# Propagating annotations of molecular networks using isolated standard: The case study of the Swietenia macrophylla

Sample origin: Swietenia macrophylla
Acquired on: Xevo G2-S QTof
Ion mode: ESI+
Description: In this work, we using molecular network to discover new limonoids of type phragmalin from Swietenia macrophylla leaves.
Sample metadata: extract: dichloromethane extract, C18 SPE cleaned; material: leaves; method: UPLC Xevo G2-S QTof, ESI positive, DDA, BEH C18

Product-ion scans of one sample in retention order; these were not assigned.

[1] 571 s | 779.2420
* pico 371.128 intens. 67
* pico 389.138 intens. 64
* pico 399.125 intens. 55
* pico 417.131 intens. 167
* pico 427.122 intens. 49
* pico 433.155 intens. 61
* pico 445.125 intens. 88
* pico 449.160 intens. 140
* pico 463.138 intens. 204
* pico 495.167 intens. 54
* pico 703.240 intens. 105
* pico 719.192 intens. 97
* pico 719.214 intens. 100
* pico 779.235 intens. 999

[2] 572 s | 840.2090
* pico 246.100 intens. 355
* pico 263.107 intens. 436
* pico 291.097 intens. 750
* pico 305.116 intens. 525
* pico 336.135 intens. 458
* pico 337.143 intens. 577
* pico 354.017 intens. 416
* pico 355.157 intens. 513
* pico 380.062 intens. 360
* pico 387.119 intens. 374
* pico 394.049 intens. 999
* pico 408.064 intens. 757
* pico 409.067 intens. 347
* pico 436.061 intens. 424

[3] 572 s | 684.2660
* pico 221.090 intens. 300
* pico 231.113 intens. 289
* pico 235.107 intens. 354
* pico 245.091 intens. 490
* pico 246.096 intens. 545
* pico 259.109 intens. 967
* pico 260.113 intens. 999
* pico 261.118 intens. 656
* pico 263.103 intens. 622
* pico 264.109 intens. 624
* pico 265.113 intens. 374
* pico 274.093 intens. 293
* pico 285.124 intens. 294
* pico 287.104 intens. 291

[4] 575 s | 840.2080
* pico 305.116 intens. 119
* pico 319.131 intens. 138
* pico 383.150 intens. 120
* pico 408.064 intens. 140
* pico 436.057 intens. 127
* pico 479.169 intens. 157
* pico 496.073 intens. 173
* pico 496.090 intens. 129
* pico 536.110 intens. 999
* pico 537.116 intens. 348
* pico 539.189 intens. 549
* pico 540.197 intens. 121
* pico 592.104 intens. 153
* pico 692.165 intens. 216

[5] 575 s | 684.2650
* pico 247.112 intens. 300
* pico 259.109 intens. 727
* pico 260.103 intens. 347
* pico 260.114 intens. 999
* pico 261.117 intens. 588
* pico 263.105 intens. 444
* pico 264.104 intens. 404
* pico 265.111 intens. 321
* pico 289.116 intens. 321
* pico 303.138 intens. 274
* pico 305.115 intens. 431
* pico 306.118 intens. 519
* pico 331.130 intens. 298
* pico 357.161 intens. 275

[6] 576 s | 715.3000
* pico 169.097 intens. 471
* pico 209.094 intens. 625
* pico 221.129 intens. 624
* pico 237.126 intens. 464
* pico 247.109 intens. 752
* pico 249.125 intens. 640
* pico 263.107 intens. 440
* pico 271.108 intens. 516
* pico 285.126 intens. 531
* pico 299.141 intens. 493
* pico 303.133 intens. 643
* pico 317.156 intens. 614
* pico 327.134 intens. 999
* pico 331.130 intens. 970

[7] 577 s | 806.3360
* pico 401.157 intens. 63
* pico 443.168 intens. 107
* pico 471.200 intens. 64
* pico 481.184 intens. 38
* pico 499.196 intens. 200
* pico 500.199 intens. 38
* pico 513.211 intens. 131
* pico 541.204 intens. 66
* pico 731.274 intens. 50
* pico 755.292 intens. 64
* pico 771.288 intens. 413
* pico 772.292 intens. 123
* pico 773.298 intens. 46
* pico 806.327 intens. 999

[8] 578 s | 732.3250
* pico 337.142 intens. 378
* pico 355.132 intens. 447
* pico 373.143 intens. 342
* pico 387.156 intens. 668
* pico 401.137 intens. 323
* pico 405.165 intens. 565
* pico 415.151 intens. 423
* pico 423.179 intens. 701
* pico 433.164 intens. 627
* pico 447.183 intens. 375
* pico 465.189 intens. 999
* pico 483.199 intens. 328
* pico 563.219 intens. 456
* pico 581.236 intens. 665

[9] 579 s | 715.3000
* pico 173.078 intens. 574
* pico 249.128 intens. 557
* pico 293.116 intens. 484
* pico 303.135 intens. 539
* pico 327.138 intens. 649
* pico 329.139 intens. 524
* pico 331.126 intens. 752
* pico 331.136 intens. 588
* pico 341.150 intens. 510
* pico 345.148 intens. 999
* pico 373.138 intens. 613
* pico 405.169 intens. 582
* pico 423.179 intens. 644
* pico 447.179 intens. 510

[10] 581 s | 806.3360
* pico 773.306 intens. 9
* pico 806.328 intens. 999

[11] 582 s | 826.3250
* pico 365.130 intens. 215
* pico 433.166 intens. 406
* pico 461.156 intens. 484
* pico 461.171 intens. 198
* pico 479.173 intens. 999
* pico 505.183 intens. 200
* pico 539.197 intens. 465
* pico 565.211 intens. 196
* pico 601.194 intens. 233
* pico 601.212 intens. 502
* pico 619.218 intens. 178
* pico 661.227 intens. 475
* pico 731.278 intens. 177
* pico 787.262 intens. 197

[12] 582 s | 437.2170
* pico 166.064 intens. 614
* pico 167.070 intens. 188
* pico 182.080 intens. 390
* pico 183.090 intens. 293
* pico 184.090 intens. 185
* pico 210.107 intens. 192
* pico 211.121 intens. 999
* pico 260.117 intens. 193
* pico 272.114 intens. 206
* pico 273.122 intens. 334
* pico 274.129 intens. 224
* pico 301.120 intens. 332
* pico 302.123 intens. 471
* pico 315.173 intens. 323

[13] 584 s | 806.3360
* pico 773.302 intens. 28
* pico 806.328 intens. 999

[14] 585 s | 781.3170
* pico 401.138 intens. 796
* pico 419.150 intens. 488
* pico 429.129 intens. 317
* pico 433.164 intens. 636
* pico 443.143 intens. 314
* pico 447.145 intens. 425
* pico 451.174 intens. 291
* pico 461.158 intens. 759
* pico 462.161 intens. 252
* pico 479.169 intens. 999
* pico 480.172 intens. 270
* pico 539.193 intens. 225
* pico 565.204 intens. 394
* pico 643.209 intens. 266

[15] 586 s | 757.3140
* pico 277.117 intens. 273
* pico 295.131 intens. 257
* pico 303.100 intens. 251
* pico 305.113 intens. 230
* pico 323.127 intens. 323
* pico 371.125 intens. 390
* pico 389.136 intens. 552
* pico 399.118 intens. 290
* pico 417.130 intens. 999
* pico 427.112 intens. 218
* pico 445.131 intens. 250
* pico 449.158 intens. 458
* pico 463.131 intens. 272
* pico 477.153 intens. 313

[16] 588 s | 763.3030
* pico 649.262 intens. 22
* pico 661.229 intens. 36
* pico 745.288 intens. 728
* pico 746.291 intens. 186
* pico 747.291 intens. 24
* pico 763.301 intens. 999

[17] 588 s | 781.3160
* pico 461.156 intens. 620
* pico 479.168 intens. 987
* pico 480.170 intens. 243
* pico 521.180 intens. 220
* pico 539.190 intens. 517
* pico 565.205 intens. 355
* pico 643.218 intens. 999
* pico 644.222 intens. 302
* pico 649.265 intens. 667
* pico 650.273 intens. 172
* pico 661.230 intens. 718
* pico 662.232 intens. 187
* pico 745.287 intens. 856
* pico 746.295 intens. 340

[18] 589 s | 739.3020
* pico 277.121 intens. 331
* pico 305.118 intens. 496
* pico 323.128 intens. 323
* pico 337.141 intens. 999
* pico 359.125 intens. 301
* pico 365.137 intens. 896
* pico 383.147 intens. 470
* pico 417.131 intens. 528
* pico 433.161 intens. 498
* pico 449.159 intens. 599
* pico 461.155 intens. 463
* pico 465.188 intens. 292
* pico 477.153 intens. 300
* pico 479.169 intens. 512

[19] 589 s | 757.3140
* pico 277.123 intens. 332
* pico 305.117 intens. 418
* pico 323.127 intens. 371
* pico 343.127 intens. 259
* pico 371.127 intens. 360
* pico 389.132 intens. 293
* pico 399.119 intens. 421
* pico 417.130 intens. 999
* pico 417.143 intens. 254
* pico 427.103 intens. 237
* pico 445.119 intens. 232
* pico 449.146 intens. 243
* pico 449.161 intens. 424
* pico 463.137 intens. 348

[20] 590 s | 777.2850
* pico 223.103 intens. 976
* pico 247.106 intens. 601
* pico 251.106 intens. 799
* pico 265.123 intens. 805
* pico 275.097 intens. 911
* pico 275.111 intens. 590
* pico 277.118 intens. 881
* pico 279.098 intens. 692
* pico 293.111 intens. 818
* pico 301.115 intens. 651
* pico 303.096 intens. 999
* pico 321.105 intens. 533
* pico 321.118 intens. 539
* pico 335.121 intens. 539

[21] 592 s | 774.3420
* pico 539.189 intens. 28
* pico 561.213 intens. 32
* pico 579.223 intens. 28
* pico 597.234 intens. 33
* pico 639.245 intens. 29
* pico 661.266 intens. 73
* pico 721.288 intens. 999
* pico 722.292 intens. 267
* pico 723.294 intens. 31
* pico 739.299 intens. 493
* pico 740.303 intens. 122
* pico 741.307 intens. 26

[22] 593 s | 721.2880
* pico 207.116 intens. 350
* pico 235.112 intens. 345
* pico 249.125 intens. 384
* pico 259.109 intens. 848
* pico 262.096 intens. 362
* pico 263.103 intens. 347
* pico 267.136 intens. 390
* pico 277.118 intens. 999
* pico 285.123 intens. 483
* pico 289.122 intens. 352
* pico 291.100 intens. 418
* pico 303.140 intens. 327
* pico 305.116 intens. 836
* pico 313.122 intens. 445

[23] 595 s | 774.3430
* pico 539.191 intens. 32
* pico 561.212 intens. 30
* pico 579.222 intens. 27
* pico 597.233 intens. 30
* pico 639.244 intens. 38
* pico 661.266 intens. 90
* pico 662.269 intens. 23
* pico 721.289 intens. 999
* pico 722.292 intens. 323
* pico 723.294 intens. 32
* pico 739.299 intens. 557
* pico 740.302 intens. 153
* pico 741.307 intens. 27

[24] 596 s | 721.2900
* pico 277.122 intens. 271
* pico 305.114 intens. 401
* pico 323.125 intens. 327
* pico 333.111 intens. 183
* pico 335.128 intens. 215
* pico 337.142 intens. 999
* pico 338.140 intens. 169
* pico 345.145 intens. 183
* pico 365.135 intens. 583
* pico 373.142 intens. 189
* pico 383.135 intens. 225
* pico 401.137 intens. 304
* pico 433.160 intens. 175
* pico 461.159 intens. 481

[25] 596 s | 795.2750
* pico 243.099 intens. 47
* pico 268.102 intens. 59
* pico 273.113 intens. 58
* pico 281.120 intens. 59
* pico 323.120 intens. 54
* pico 339.153 intens. 54
* pico 363.129 intens. 48
* pico 381.131 intens. 80
* pico 391.149 intens. 52
* pico 419.142 intens. 57
* pico 445.163 intens. 51
* pico 449.155 intens. 72
* pico 472.210 intens. 48
* pico 795.270 intens. 999

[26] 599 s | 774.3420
* pico 539.190 intens. 30
* pico 561.212 intens. 33
* pico 579.223 intens. 30
* pico 597.233 intens. 26
* pico 639.244 intens. 33
* pico 661.266 intens. 84
* pico 662.269 intens. 21
* pico 721.288 intens. 999
* pico 722.292 intens. 304
* pico 723.294 intens. 32
* pico 739.299 intens. 522
* pico 740.302 intens. 145
* pico 741.306 intens. 26

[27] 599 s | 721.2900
* pico 277.118 intens. 337
* pico 305.114 intens. 516
* pico 323.127 intens. 427
* pico 337.140 intens. 999
* pico 359.124 intens. 343
* pico 365.136 intens. 803
* pico 373.141 intens. 403
* pico 391.155 intens. 274
* pico 401.137 intens. 496
* pico 461.144 intens. 276
* pico 461.160 intens. 630
* pico 462.161 intens. 267
* pico 465.189 intens. 348
* pico 479.162 intens. 241

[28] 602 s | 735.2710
* pico 365.137 intens. 190
* pico 401.137 intens. 118
* pico 433.164 intens. 127
* pico 461.158 intens. 980
* pico 462.160 intens. 151
* pico 479.168 intens. 618
* pico 539.191 intens. 182
* pico 565.207 intens. 999
* pico 566.211 intens. 178
* pico 621.235 intens. 554
* pico 622.238 intens. 136
* pico 643.218 intens. 128
* pico 661.231 intens. 254
* pico 717.256 intens. 147

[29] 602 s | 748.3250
* pico 307.131 intens. 185
* pico 325.141 intens. 109
* pico 339.157 intens. 729
* pico 353.136 intens. 118
* pico 357.167 intens. 98
* pico 367.152 intens. 262
* pico 385.162 intens. 959
* pico 386.166 intens. 110
* pico 423.179 intens. 189
* pico 455.205 intens. 999
* pico 456.208 intens. 144
* pico 483.200 intens. 189
* pico 501.210 intens. 257
* pico 519.221 intens. 106

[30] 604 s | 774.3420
* pico 241.116 intens. 490
* pico 249.126 intens. 623
* pico 253.116 intens. 501
* pico 261.127 intens. 382
* pico 263.103 intens. 999
* pico 265.116 intens. 465
* pico 277.121 intens. 739
* pico 279.138 intens. 562
* pico 281.113 intens. 382
* pico 301.114 intens. 385
* pico 305.112 intens. 744
* pico 323.126 intens. 551
* pico 345.144 intens. 425
* pico 401.138 intens. 348
